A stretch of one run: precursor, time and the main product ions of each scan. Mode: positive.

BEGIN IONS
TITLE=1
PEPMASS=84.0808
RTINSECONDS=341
84.0809 40
84.0445 100
END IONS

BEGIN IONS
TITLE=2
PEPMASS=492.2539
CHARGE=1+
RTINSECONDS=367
329.2449 16
211.0943 4
185.9985 100
END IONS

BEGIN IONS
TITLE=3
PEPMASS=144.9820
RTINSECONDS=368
144.9821 7
121.9661 100
103.9556 12
100.1120 16
END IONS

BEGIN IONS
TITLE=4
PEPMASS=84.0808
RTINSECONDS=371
84.0809 100
77.6608 4
END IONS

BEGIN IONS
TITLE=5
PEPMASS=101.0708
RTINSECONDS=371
101.0710 100
84.0448 3
83.0493 3
END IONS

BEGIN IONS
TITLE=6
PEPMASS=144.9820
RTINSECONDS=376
144.9821 8
121.9662 100
103.9556 13
100.1121 14
END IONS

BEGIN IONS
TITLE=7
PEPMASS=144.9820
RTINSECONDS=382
144.9821 8
121.9662 100
103.9556 12
100.1121 14
END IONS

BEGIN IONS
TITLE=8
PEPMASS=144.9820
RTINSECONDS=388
144.9821 7
121.9662 100
103.9556 13
100.1121 12
END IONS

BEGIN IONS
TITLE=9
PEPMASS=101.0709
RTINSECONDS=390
101.1153 4
101.1077 3
101.0789 25
101.0710 100
101.0346 10
END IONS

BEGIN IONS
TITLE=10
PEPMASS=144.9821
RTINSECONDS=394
144.9822 8
121.9662 100
103.9556 13
100.1121 11
END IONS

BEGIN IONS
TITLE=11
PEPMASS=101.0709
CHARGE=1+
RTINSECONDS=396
101.1155 8
101.0791 17
101.0711 100
101.0410 2
101.0347 12
END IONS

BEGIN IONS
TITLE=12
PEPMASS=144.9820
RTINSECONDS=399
144.9822 8
121.9662 100
103.9556 13
100.1121 15
END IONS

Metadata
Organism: Homo sapiens
Mass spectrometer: Q Exactive
Material: tooth powder
Clinical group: no disease reported
Method: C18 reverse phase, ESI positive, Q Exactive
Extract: methanol-water (1:1)
Project: phase2 1000 teeth
